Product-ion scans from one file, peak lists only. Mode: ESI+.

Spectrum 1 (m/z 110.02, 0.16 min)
68.99:18 78.00:8 80.52:5 83.00:34 89.51:100 98.51:14

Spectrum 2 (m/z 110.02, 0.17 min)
68.99:17 78.00:7 83.00:35 89.51:100 98.51:14

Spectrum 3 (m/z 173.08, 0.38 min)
51.55:13 53.76:14 56.12:12 58.65:14 76.00:15 80.52:18 80.53:27 84.42:12 86.05:21 86.08:37 86.10:26 86.47:14 97.81:10 106.76:14 131.93:11 154.58:11 169.87:41 173.08:100

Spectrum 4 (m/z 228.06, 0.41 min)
80.52:25 80.52:44 86.05:13 86.08:10 165.47:26 169.87:43 189.07:17 189.12:89 189.19:15 193.59:15 193.67:28 201.26:22 201.33:20 201.34:62 201.43:11 215.70:11 215.73:11 228.06:100

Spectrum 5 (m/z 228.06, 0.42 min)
80.53:27 80.53:14 86.05:23 86.08:24 86.10:13 146.10:12 169.87:37 189.06:15 189.10:42 189.12:100 189.15:46 189.18:14 193.67:29 193.75:13 201.33:16 201.35:19 201.43:12 215.70:11

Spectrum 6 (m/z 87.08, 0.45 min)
51.55:10 52.64:6 53.25:9 53.76:11 58.65:8 58.99:6 61.34:13 66.07:6 69.07:22 70.02:8 75.74:7 76.00:7 78.99:10 80.52:100 80.99:9 84.43:6 86.94:6 87.08:12

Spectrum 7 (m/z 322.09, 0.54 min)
86.08:7 86.08:8 86.10:10 115.15:7 136.76:11 165.48:14 169.87:10 176.49:8 189.07:11 189.12:52 189.18:9 201.26:10 201.34:23 304.07:8 316.75:10 316.78:8 316.81:9 322.09:100

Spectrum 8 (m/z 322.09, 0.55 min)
80.52:64 80.53:24 86.05:15 86.08:20 165.47:13 169.87:44 176.50:20 189.12:100 193.59:14 193.67:13 197.03:14 201.26:15 201.34:51 215.61:22 316.75:22 316.79:25 322.08:61 322.10:59

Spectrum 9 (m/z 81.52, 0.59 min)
50.98:10 52.59:11 52.73:9 55.43:11 55.43:9 57.25:9 57.41:8 61.01:100 63.54:10 64.23:10 64.93:11 68.99:11 70.01:14 71.47:9 72.50:9 73.34:9 74.22:12 81.52:16

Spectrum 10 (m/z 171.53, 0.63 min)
61.34:9 67.32:9 80.52:15 80.52:49 86.05:9 86.08:7 86.10:7 102.41:6 106.76:6 113.96:25 115.13:7 124.54:6 127.00:11 131.05:100 146.11:8 154.99:11 165.47:9 169.88:15

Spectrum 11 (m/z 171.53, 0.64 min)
67.32:11 72.80:9 76.00:9 80.52:19 80.52:19 80.52:39 80.53:22 80.54:8 86.08:20 86.10:24 106.76:8 113.96:28 126.99:8 131.05:100 154.58:11 154.99:15 165.47:20 169.88:53

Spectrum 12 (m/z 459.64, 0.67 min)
165.47:12 169.87:22 189.06:11 189.12:70 193.67:20 193.75:8 201.34:31 201.43:13 204.29:12 280.10:8 316.75:11 316.79:13 322.05:15 322.09:100 322.14:15 337.70:16 357.94:8 459.64:13

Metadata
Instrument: LTQ Orbitrap Discovery (Thermo Scientific)
Run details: material: standard: Cinnamoylglycine; run type: standard
Data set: MetaboLights MTBLS20 - GNPS Annotation of the human adult urinary metabolome and metabolite identification using ultra high performance liquid chromatography coupled to a LTQ-Orbitrap mass spectrometer
Accession: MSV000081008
